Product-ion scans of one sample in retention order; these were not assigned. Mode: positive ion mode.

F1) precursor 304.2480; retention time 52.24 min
mz:286.178 | ab:4; mz:215.026 | ab:4; mz:121.065 | ab:5
mz:113.004 | ab:10; mz:111.118 | ab:100; mz:99.027 | ab:9
mz:88.001 | ab:5; mz:72.969 | ab:4; mz:69.020 | ab:30
mz:54.981 | ab:6

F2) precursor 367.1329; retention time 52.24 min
mz:353.792 | ab:14; mz:311.227 | ab:8; mz:198.022 | ab:28
mz:197.166 | ab:18; mz:196.828 | ab:7; mz:141.922 | ab:6
mz:101.014 | ab:100; mz:86.962 | ab:7; mz:58.920 | ab:15
mz:56.943 | ab:8

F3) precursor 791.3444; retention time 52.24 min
mz:775.223 | ab:20; mz:651.591 | ab:32; mz:549.724 | ab:16
mz:521.503 | ab:18; mz:315.343 | ab:68; mz:314.719 | ab:14
mz:314.386 | ab:38; mz:184.025 | ab:100; mz:121.008 | ab:14
mz:102.085 | ab:55

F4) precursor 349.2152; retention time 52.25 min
mz:313.091 | ab:4; mz:229.035 | ab:26; mz:225.133 | ab:5
mz:213.273 | ab:5; mz:148.968 | ab:13; mz:147.033 | ab:49
mz:119.162 | ab:5; mz:102.098 | ab:100; mz:60.049 | ab:5
mz:56.949 | ab:7

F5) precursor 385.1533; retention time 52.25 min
mz:358.772 | ab:59; mz:297.129 | ab:29; mz:241.132 | ab:41
mz:226.973 | ab:100; mz:226.042 | ab:37; mz:225.047 | ab:92
mz:223.132 | ab:55; mz:221.093 | ab:32; mz:167.048 | ab:33
mz:149.006 | ab:43

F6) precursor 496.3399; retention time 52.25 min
mz:496.333 | ab:53; mz:478.237 | ab:14; mz:440.113 | ab:10
mz:384.239 | ab:3; mz:184.036 | ab:100; mz:133.034 | ab:4
mz:104.044 | ab:68; mz:88.100 | ab:4; mz:86.086 | ab:7
mz:56.992 | ab:5

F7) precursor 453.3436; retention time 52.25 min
mz:435.341 | ab:100; mz:418.178 | ab:5; mz:336.167 | ab:7
mz:326.244 | ab:7; mz:307.070 | ab:7; mz:226.044 | ab:8
mz:209.942 | ab:11; mz:209.112 | ab:14; mz:100.138 | ab:11
mz:70.977 | ab:9

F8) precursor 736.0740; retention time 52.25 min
mz:583.994 | ab:19; mz:551.990 | ab:76; mz:524.918 | ab:16
mz:509.867 | ab:37; mz:467.885 | ab:20; mz:454.682 | ab:17
mz:425.682 | ab:17; mz:399.789 | ab:13; mz:88.095 | ab:100
mz:74.054 | ab:40

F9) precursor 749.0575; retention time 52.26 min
mz:651.226 | ab:9; mz:649.330 | ab:14; mz:625.615 | ab:8
mz:582.870 | ab:8; mz:516.507 | ab:10; mz:516.054 | ab:8
mz:507.533 | ab:9; mz:446.955 | ab:12; mz:102.102 | ab:68
mz:88.034 | ab:100

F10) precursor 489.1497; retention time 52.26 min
mz:418.864 | ab:72; mz:418.311 | ab:33; mz:410.967 | ab:100
mz:400.685 | ab:70; mz:393.164 | ab:33; mz:149.196 | ab:31
mz:122.975 | ab:85; mz:104.915 | ab:97; mz:102.061 | ab:30
mz:74.056 | ab:50

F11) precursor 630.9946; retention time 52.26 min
mz:507.006 | ab:13; mz:497.818 | ab:11; mz:440.843 | ab:26
mz:413.734 | ab:22; mz:399.182 | ab:11; mz:398.761 | ab:25
mz:382.792 | ab:10; mz:371.745 | ab:61; mz:356.702 | ab:100
mz:262.045 | ab:10

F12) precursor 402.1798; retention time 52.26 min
mz:298.198 | ab:88; mz:240.166 | ab:56; mz:228.997 | ab:41
mz:227.892 | ab:59; mz:227.013 | ab:100; mz:226.235 | ab:49
mz:224.009 | ab:45; mz:222.997 | ab:43; mz:148.915 | ab:63
mz:71.102 | ab:49

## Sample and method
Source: Homo sapiens
Mass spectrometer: Orbitrap Eclipse
Preparation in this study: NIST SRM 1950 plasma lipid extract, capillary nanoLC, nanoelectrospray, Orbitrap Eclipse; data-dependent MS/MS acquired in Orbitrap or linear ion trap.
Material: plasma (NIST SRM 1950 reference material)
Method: MS/MS in quadrupole linear ion trap
Title: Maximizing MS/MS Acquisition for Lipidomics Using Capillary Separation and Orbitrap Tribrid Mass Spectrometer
